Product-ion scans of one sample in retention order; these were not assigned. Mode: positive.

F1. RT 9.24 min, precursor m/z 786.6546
<mz>184.073 185.077 269.228 313.272 369.348 439.368 465.393 467.409 467.436 487.385 489.397 491.407 513.391 515.408 517.418 519.443 521.450 543.439 545.451 547.464 569.459 571.470 573.487 575.502 597.479 599.500 601.513 625.522 751.626 768.719 769.630 784.118 784.154 786.652</mz>
<relInt>38 1 2 1 2 1 15 5 1 4 4 3 2 3 2 4 2 1 3 2 2 2 4 12 1 3 4 4 2 5 7 1 1 100</relInt>

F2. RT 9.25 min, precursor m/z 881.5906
<mz>217.016 685.406 687.568 881.594</mz>
<relInt>8 3 100 47</relInt>

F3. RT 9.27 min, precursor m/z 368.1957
<mz>93.072 145.100 247.250 267.004</mz>
<relInt>7 8 21 100</relInt>

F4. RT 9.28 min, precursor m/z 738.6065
<mz>340.297 437.351 437.377 438.364 439.371 440.371 440.390 441.368 441.384 464.385 465.371 466.397 467.401 492.413 493.425 549.469 550.494 551.489 577.502 604.523 605.547 703.584 738.607</mz>
<relInt>8 7 14 89 100 24 14 5 31 27 15 15 7 28 5 37 16 11 41 22 33 12 42</relInt>

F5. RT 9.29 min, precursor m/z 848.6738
<mz>161.132 184.070 263.163 264.267 287.236 313.272 339.287 501.390 501.413 525.393 527.409 549.389 549.476 575.406 575.499 577.522 625.516 687.569 723.342 830.728 831.641 831.666 845.979 848.673</mz>
<relInt>4 1 1 1 1 2 1 6 1 2 11 2 1 6 1 1 28 1 1 1 4 3 1 100</relInt>

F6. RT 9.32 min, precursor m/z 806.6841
<mz>161.132 184.074 239.234 264.267 285.241 313.277 495.438 499.375 501.391 502.498 519.438 521.459 523.476 525.392 527.394 527.419 549.483 561.454 573.677 575.501 575.535 575.579 577.510 599.486 603.531 623.498 721.463 743.463 747.487 771.644 788.592 789.648 789.679 804.102 804.135 806.679</mz>
<relInt>12 37 3 10 5 5 96 8 30 5 5 6 12 23 2 2 6 4 3 99 3 4 47 4 15 25 5 24 17 6 7 14 8 3 5 100</relInt>

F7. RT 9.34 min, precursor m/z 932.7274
<mz>59.066 131.092 184.072 293.210 311.228 337.274 339.293 359.259 587.482 597.491 599.501 602.499 603.531 605.534 611.458 611.467 613.469 621.483 623.500 625.513 625.534 631.494 632.498 633.503 641.502 659.519 675.524 872.371 895.703 895.725 895.757 897.745 915.691 915.723 929.754 932.731</mz>
<relInt>2 1 2 1 2 3 3 1 1 2 1 1 2 3 3 1 2 26 27 1 1 4 1 7 1 1 1 1 1 7 1 2 12 9 2 100</relInt>

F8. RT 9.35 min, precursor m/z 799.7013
<mz>161.133 500.378 501.392 502.395 525.393 526.397 527.407 528.411 575.500 576.505</mz>
<relInt>7 3 12 21 15 29 3 5 41 100</relInt>

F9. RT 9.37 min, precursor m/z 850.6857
<mz>161.128 184.071 279.232 522.510 522.538 527.403 535.466 537.490 547.338 549.326 549.475 550.403 551.463 551.496 563.495 563.524 577.501 591.482 591.495 595.477 623.516 627.528 649.516 751.762 768.610 799.625 799.643 815.662 815.673 817.645 833.645 833.669 833.708 843.667 847.942 850.680</mz>
<relInt>3 6 2 6 5 2 7 6 2 2 2 6 6 6 6 2 17 5 6 2 3 11 3 2 4 13 4 7 5 4 1 7 3 3 1 100</relInt>

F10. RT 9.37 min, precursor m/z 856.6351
<mz>184.072 193.020 259.208 537.248 545.447 557.420 599.521 625.519 761.496 773.538 773.557 791.557 791.613 796.504 821.610 839.665</mz>
<relInt>22 3 3 9 19 5 20 38 100 72 11 57 17 11 29 29</relInt>

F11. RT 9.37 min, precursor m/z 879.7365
<mz>184.072 217.016 285.218 317.208 339.301 549.462 577.514 578.533 597.488 623.514 685.442 685.552 794.625 879.737</mz>
<relInt>2 2 2 2 1 1 5 1 1 2 2 56 6 100</relInt>

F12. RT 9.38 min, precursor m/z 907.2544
<mz>341.013 429.087 430.080 589.465 589.489 591.505 601.518 907.262</mz>
<relInt>6 7 17 11 14 22 9 100</relInt>

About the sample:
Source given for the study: Homo sapiens/Rattus norvegicus
Sample: method: QTOF positive mode
Data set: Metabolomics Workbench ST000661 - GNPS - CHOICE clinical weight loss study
